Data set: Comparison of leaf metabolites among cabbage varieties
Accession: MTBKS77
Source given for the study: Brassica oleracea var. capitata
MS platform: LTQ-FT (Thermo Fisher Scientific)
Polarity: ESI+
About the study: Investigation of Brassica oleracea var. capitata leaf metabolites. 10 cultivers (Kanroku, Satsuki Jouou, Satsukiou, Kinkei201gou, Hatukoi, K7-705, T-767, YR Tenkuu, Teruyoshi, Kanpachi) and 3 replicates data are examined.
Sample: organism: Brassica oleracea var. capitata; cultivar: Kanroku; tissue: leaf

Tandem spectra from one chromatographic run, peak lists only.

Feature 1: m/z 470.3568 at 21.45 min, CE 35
# > 20 %
295.230 / 452.180 / 453.335
# 5–20 %
294.363 / 319.768 / 341.217 / 350.146 / 388.877 / 395.311 / 399.053 / 406.130 / 409.194 / 409.926 / 411.064 / 417.380 / 419.822 / 421.484 / 424.402 / 434.139 / 434.750 / 447.286 / 457.818 / 460.650
# ≤ 5 %
135.835 / 298.305 / 303.122 / 355.275 / 428.362

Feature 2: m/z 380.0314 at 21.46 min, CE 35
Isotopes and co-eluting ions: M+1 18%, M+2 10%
# > 20 %
311.959

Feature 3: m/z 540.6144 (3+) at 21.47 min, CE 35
# > 20 %
219.208 / 338.447 / 399.277 / 459.440 / 485.227 / 491.331 / 491.993 / 497.842 / 510.051 / 522.444 / 577.050 / 736.405
# 5–20 %
189.190 / 212.027 / 285.330 / 325.174 / 326.997 / 334.175 / 337.014 / 397.225 / 443.162 / 509.449 / 512.394 / 520.110 / 555.384 / 679.715 / 687.029 / 899.461

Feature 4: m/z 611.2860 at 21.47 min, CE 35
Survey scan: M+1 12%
# > 20 %
397.331 / 398.304 / 448.214 / 449.211 / 578.338
# 5–20 %
195.132 / 196.126 / 236.164 / 365.299 / 366.266 / 368.223 / 369.233 / 399.257 / 436.159 / 437.157 / 450.225 / 577.722 / 579.288
# ≤ 5 %
224.141 / 237.288 / 337.253 / 349.244 / 367.266 / 381.310 / 435.255 / 438.270 / 592.253 / 593.222

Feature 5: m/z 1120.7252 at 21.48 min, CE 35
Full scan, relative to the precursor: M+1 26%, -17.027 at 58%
# > 20 %
537.093 / 545.410 / 777.872 / 779.401 / 796.501 / 878.024 / 879.557 / 889.763 / 908.147 / 967.002 / 990.120 / 992.636 / 1007.663 / 1049.587 / 1061.123 / 1083.680 / 1088.651 / 1093.378 / 1093.988
# 5–20 %
523.280 / 546.269 / 651.610 / 655.009 / 835.819 / 922.257 / 958.601 / 964.579
# ≤ 5 %
1010.634

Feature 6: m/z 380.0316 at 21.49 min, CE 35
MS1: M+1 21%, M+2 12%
# > 20 %
311.935
# ≤ 5 %
251.151 / 310.753

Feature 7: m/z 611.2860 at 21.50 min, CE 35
# > 20 %
397.365 / 398.285 / 399.292 / 448.203 / 449.220 / 450.222 / 578.240
# 5–20 %
195.089 / 196.198 / 236.152 / 237.217 / 365.355 / 366.259 / 368.207 / 369.264 / 436.184 / 437.160 / 579.358
# ≤ 5 %
224.043 / 337.242 / 353.908 / 367.225 / 370.340 / 434.485 / 435.325 / 438.265 / 592.310 / 593.368

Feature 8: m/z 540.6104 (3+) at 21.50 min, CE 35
# > 20 %
219.159 / 322.250 / 326.973 / 335.909 / 412.578 / 419.187 / 466.103 / 472.090 / 491.371 / 522.194 / 524.831 / 736.351
# 5–20 %
200.174 / 221.209 / 344.440 / 398.890 / 432.440 / 440.866 / 450.230 / 465.289 / 517.202 / 523.347 / 526.465 / 900.210
# ≤ 5 %
309.978

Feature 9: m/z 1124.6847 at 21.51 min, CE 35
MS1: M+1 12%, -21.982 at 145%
# > 20 %
1065.627 / 1066.623 / 1106.655
# 5–20 %
994.595 / 995.703 / 1105.661
# ≤ 5 %
863.557 / 864.650 / 898.574 / 949.604 / 1037.720 / 1038.692 / 1061.717 / 1062.708 / 1067.627 / 1095.646 / 1096.656

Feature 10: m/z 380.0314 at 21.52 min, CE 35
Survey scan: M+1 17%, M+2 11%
# > 20 %
311.964
# ≤ 5 %
251.061

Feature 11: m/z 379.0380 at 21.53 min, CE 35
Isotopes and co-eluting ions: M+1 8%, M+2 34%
# > 20 %
309.990 / 310.987

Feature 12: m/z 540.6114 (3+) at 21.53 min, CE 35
# > 20 %
187.585 / 219.210 / 227.281 / 326.810 / 408.478 / 491.281 / 496.870 / 517.990 / 522.347 / 523.234 / 736.101
# 5–20 %
304.295 / 307.160 / 309.908 / 350.294 / 383.150 / 395.373 / 454.392 / 478.898 / 495.218

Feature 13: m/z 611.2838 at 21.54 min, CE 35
# > 20 %
397.311 / 398.286 / 448.264 / 449.281 / 578.312
# 5–20 %
195.169 / 196.170 / 236.182 / 365.257 / 366.304 / 368.242 / 369.313 / 399.306 / 436.213 / 437.230 / 450.217 / 579.314
# ≤ 5 %
174.112 / 192.227 / 224.208 / 337.247 / 367.384 / 414.243 / 435.350 / 438.210 / 561.239 / 592.264 / 593.245

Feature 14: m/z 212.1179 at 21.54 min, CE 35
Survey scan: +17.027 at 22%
# > 20 %
119.113 / 195.216
# ≤ 5 %
194.117

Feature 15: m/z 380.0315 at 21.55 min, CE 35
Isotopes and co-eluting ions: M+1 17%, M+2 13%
# > 20 %
311.931
# ≤ 5 %
251.150

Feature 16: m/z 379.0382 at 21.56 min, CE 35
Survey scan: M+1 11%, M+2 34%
# > 20 %
309.991 / 310.991

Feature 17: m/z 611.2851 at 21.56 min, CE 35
# > 20 %
397.255 / 398.228 / 448.262 / 449.268 / 578.253
# 5–20 %
195.118 / 196.207 / 236.152 / 365.245 / 366.195 / 368.205 / 369.199 / 399.224 / 436.254 / 437.234 / 450.264 / 579.259
# ≤ 5 %
174.160 / 224.238 / 237.264 / 337.374 / 349.320 / 367.224 / 370.249 / 414.271 / 435.261 / 592.253 / 593.235

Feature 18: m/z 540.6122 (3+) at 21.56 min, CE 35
# > 20 %
233.015 / 341.200 / 395.793 / 424.238 / 439.867 / 470.720 / 481.299 / 497.355 / 508.138 / 521.407 / 522.360 / 523.064 / 529.699 / 627.297 / 718.035 / 736.446
# 5–20 %
202.171 / 219.161 / 300.967 / 326.356 / 327.324 / 409.523 / 425.928 / 450.691 / 459.664 / 476.344 / 680.462 / 917.405

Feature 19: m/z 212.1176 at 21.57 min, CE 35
# > 20 %
94.110 / 119.113 / 195.118

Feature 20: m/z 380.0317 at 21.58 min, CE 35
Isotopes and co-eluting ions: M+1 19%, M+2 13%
# > 20 %
311.950
# ≤ 5 %
251.166 / 310.991

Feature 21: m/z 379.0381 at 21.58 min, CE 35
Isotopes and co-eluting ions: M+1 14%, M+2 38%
# > 20 %
310.000 / 310.957

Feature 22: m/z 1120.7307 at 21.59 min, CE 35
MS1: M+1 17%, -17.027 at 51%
# > 20 %
890.264 / 922.099 / 948.675 / 1007.341 / 1093.783 / 1102.533
# 5–20 %
662.061 / 667.141 / 738.630 / 867.861 / 911.323 / 994.656 / 1002.729 / 1006.011 / 1024.794 / 1056.194 / 1084.791
# ≤ 5 %
454.188 / 567.230 / 620.280 / 777.936 / 878.053 / 912.528 / 963.907 / 964.549 / 987.756 / 1030.231

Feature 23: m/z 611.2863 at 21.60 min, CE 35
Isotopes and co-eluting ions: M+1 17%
# > 20 %
397.290 / 398.281 / 448.233 / 449.222 / 450.195 / 578.269
# 5–20 %
195.177 / 196.167 / 236.146 / 365.262 / 366.280 / 368.259 / 369.215 / 399.311 / 436.207 / 437.201 / 579.277
# ≤ 5 %
175.181 / 224.275 / 237.208 / 349.301 / 367.375 / 381.256 / 435.221 / 438.233 / 577.503 / 592.288 / 593.272

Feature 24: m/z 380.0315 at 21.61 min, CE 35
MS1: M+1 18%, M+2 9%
# > 20 %
311.963
# ≤ 5 %
251.124

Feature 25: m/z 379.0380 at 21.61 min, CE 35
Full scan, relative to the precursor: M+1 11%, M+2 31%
# > 20 %
310.017 / 310.983

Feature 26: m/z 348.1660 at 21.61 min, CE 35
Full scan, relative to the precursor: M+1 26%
# > 20 %
201.206 / 273.166 / 317.139 / 330.217 / 331.215
# 5–20 %
174.185 / 288.192
# ≤ 5 %
157.096 / 159.045 / 173.169 / 175.189 / 256.219 / 269.185 / 289.238 / 300.300 / 313.117 / 318.275

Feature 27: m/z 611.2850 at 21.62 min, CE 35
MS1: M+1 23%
# > 20 %
397.356 / 398.304 / 448.267 / 449.276 / 578.227
# 5–20 %
195.096 / 196.143 / 236.219 / 365.260 / 366.285 / 368.213 / 369.229 / 399.279 / 436.191 / 437.188 / 450.273 / 579.296
# ≤ 5 %
174.177 / 237.208 / 337.204 / 349.272 / 367.318 / 381.279 / 414.228 / 435.239 / 438.190 / 592.241 / 593.215

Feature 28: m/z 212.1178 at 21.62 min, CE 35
# > 20 %
94.229 / 119.086 / 195.134
# ≤ 5 %
194.256

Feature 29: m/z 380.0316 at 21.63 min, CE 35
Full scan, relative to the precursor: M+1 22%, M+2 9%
# > 20 %
311.930

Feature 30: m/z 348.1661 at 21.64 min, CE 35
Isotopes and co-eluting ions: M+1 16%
# > 20 %
201.172 / 273.167 / 317.062 / 330.129 / 331.121
# 5–20 %
157.207 / 174.150 / 288.195
# ≤ 5 %
115.113 / 129.158 / 158.162 / 159.076 / 173.148 / 256.144 / 269.247 / 272.099 / 299.201 / 300.257 / 313.169 / 317.810

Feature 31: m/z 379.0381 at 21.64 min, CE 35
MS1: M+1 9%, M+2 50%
# > 20 %
310.059 / 310.979

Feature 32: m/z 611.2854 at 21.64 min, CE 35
# > 20 %
397.362 / 398.278 / 448.223 / 449.202 / 450.200 / 578.284
# 5–20 %
195.135 / 196.172 / 236.180 / 365.247 / 366.299 / 368.236 / 369.207 / 399.317 / 436.196 / 437.180 / 579.281
# ≤ 5 %
224.215 / 237.171 / 349.210 / 367.289 / 381.308 / 414.325 / 435.254 / 438.243 / 577.674 / 592.297 / 593.293

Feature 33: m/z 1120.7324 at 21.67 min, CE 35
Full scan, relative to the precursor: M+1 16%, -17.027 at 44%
# > 20 %
410.402 / 768.709 / 797.799 / 835.547 / 879.543 / 889.812 / 896.080 / 974.054 / 992.581 / 1002.802 / 1007.638 / 1008.411 / 1062.922 / 1077.207 / 1088.736 / 1093.603 / 1101.253
# 5–20 %
477.713 / 737.877 / 751.345 / 777.891 / 803.686 / 878.155

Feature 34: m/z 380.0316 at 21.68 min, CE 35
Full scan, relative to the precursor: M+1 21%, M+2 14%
# > 20 %
311.938

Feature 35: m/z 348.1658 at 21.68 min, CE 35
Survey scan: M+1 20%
# > 20 %
201.228 / 273.092 / 317.113 / 330.180 / 331.256
# 5–20 %
174.130
# ≤ 5 %
113.085 / 139.159 / 157.181 / 158.096 / 159.137 / 175.141 / 256.200 / 269.104 / 270.237 / 288.298 / 289.124 / 299.155 / 300.218 / 302.261 / 313.159 / 318.226

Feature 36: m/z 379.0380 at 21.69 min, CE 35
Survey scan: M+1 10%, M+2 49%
# > 20 %
309.923 / 310.935

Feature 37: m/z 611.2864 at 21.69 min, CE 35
# > 20 %
397.241 / 398.240 / 399.223 / 448.214 / 449.200 / 450.289 / 578.318
# 5–20 %
195.126 / 196.192 / 236.148 / 365.265 / 366.232 / 368.254 / 369.222 / 436.266 / 437.238 / 579.280 / 593.336
# ≤ 5 %
224.141 / 237.188 / 337.250 / 367.252 / 370.379 / 414.245 / 435.247 / 438.283 / 577.622 / 592.306

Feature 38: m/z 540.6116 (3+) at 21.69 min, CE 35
# > 20 %
199.290 / 285.076 / 313.286 / 328.975 / 331.392 / 360.107 / 375.765 / 407.801 / 408.872 / 441.464 / 446.292 / 460.273 / 476.726 / 481.325 / 486.022 / 494.990 / 496.330 / 507.316 / 522.359 / 522.975 / 524.734 / 897.590
# 5–20 %
232.152 / 317.945 / 466.031 / 471.404 / 718.556 / 736.292

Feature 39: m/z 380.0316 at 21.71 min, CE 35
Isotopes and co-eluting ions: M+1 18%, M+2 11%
# > 20 %
311.967

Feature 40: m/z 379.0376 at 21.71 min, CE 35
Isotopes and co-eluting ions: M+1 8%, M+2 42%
# > 20 %
309.963 / 310.959

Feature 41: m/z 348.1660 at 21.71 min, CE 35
# > 20 %
201.209 / 273.083 / 317.046 / 330.190 / 331.234
# 5–20 %
174.214 / 288.121
# ≤ 5 %
112.132 / 113.120 / 157.190 / 158.201 / 159.072 / 188.161 / 241.093 / 269.270 / 270.246 / 289.250 / 299.223 / 300.256 / 313.157 / 318.035 / 333.281

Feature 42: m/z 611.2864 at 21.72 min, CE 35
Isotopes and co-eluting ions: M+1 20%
# > 20 %
397.376 / 398.273 / 448.243 / 449.241 / 578.319
# 5–20 %
195.107 / 196.183 / 236.154 / 365.236 / 366.212 / 368.250 / 369.235 / 399.264 / 436.240 / 437.227 / 450.245 / 579.211 / 593.225
# ≤ 5 %
174.194 / 237.221 / 337.185 / 367.242 / 381.259 / 435.326 / 438.291 / 561.258 / 577.421 / 592.282

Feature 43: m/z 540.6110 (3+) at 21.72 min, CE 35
# > 20 %
378.152 / 390.206 / 456.416 / 459.523 / 460.222 / 481.119 / 497.742 / 506.719 / 516.254 / 522.497 / 736.356
# 5–20 %
223.229 / 227.170 / 307.991 / 317.427 / 327.314 / 337.152 / 362.935 / 364.182 / 364.852 / 407.428 / 489.873 / 543.951 / 612.822 / 737.716
# ≤ 5 %
184.241

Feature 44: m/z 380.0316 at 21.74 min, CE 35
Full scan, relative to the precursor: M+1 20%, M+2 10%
# > 20 %
311.944

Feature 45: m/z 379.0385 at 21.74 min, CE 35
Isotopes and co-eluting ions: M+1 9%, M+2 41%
# > 20 %
310.001 / 310.994

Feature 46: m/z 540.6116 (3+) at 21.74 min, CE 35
# > 20 %
283.956 / 298.185 / 327.267 / 399.499 / 400.940 / 460.310 / 480.991 / 484.446 / 494.386 / 509.671 / 523.370
# 5–20 %
277.951 / 281.282 / 311.972 / 373.094 / 409.629 / 430.921 / 449.600 / 478.639 / 483.551 / 495.050 / 496.356 / 522.304 / 531.495 / 690.859 / 868.245
# ≤ 5 %
412.372 / 497.211

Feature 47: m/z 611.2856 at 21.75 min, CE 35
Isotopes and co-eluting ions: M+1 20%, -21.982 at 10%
# > 20 %
397.288 / 398.300 / 448.227 / 449.241 / 450.298 / 578.256
# 5–20 %
195.027 / 196.082 / 236.184 / 365.248 / 366.262 / 368.207 / 369.255 / 399.268 / 436.162 / 437.157 / 579.378 / 593.182
# ≤ 5 %
174.195 / 224.210 / 237.115 / 337.201 / 367.233 / 370.205 / 435.147 / 438.257 / 561.328 / 592.218

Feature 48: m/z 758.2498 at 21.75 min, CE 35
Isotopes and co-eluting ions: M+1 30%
# > 20 %
281.034 / 295.120 / 355.358 / 463.923 / 472.324 / 502.473 / 503.217 / 516.833 / 538.726 / 595.342 / 668.266 / 699.186 / 713.254
# 5–20 %
326.297 / 346.384 / 473.443 / 528.208 / 573.407 / 582.017 / 586.799 / 596.273 / 606.492 / 624.498 / 627.037 / 638.349 / 650.276 / 685.423 / 740.457

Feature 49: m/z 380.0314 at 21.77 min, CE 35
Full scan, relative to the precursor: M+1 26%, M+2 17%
# > 20 %
312.049

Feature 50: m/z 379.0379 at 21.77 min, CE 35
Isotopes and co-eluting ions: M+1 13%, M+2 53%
# > 20 %
309.979 / 310.968

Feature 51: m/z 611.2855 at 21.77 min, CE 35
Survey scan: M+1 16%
# > 20 %
397.244 / 398.249 / 448.230 / 449.206 / 578.218
# 5–20 %
195.099 / 196.156 / 236.141 / 365.235 / 366.236 / 368.176 / 369.211 / 399.258 / 436.168 / 437.163 / 450.184 / 579.263
# ≤ 5 %
224.204 / 237.118 / 337.268 / 367.210 / 381.407 / 414.382 / 434.277 / 435.252 / 561.254 / 592.280 / 593.266
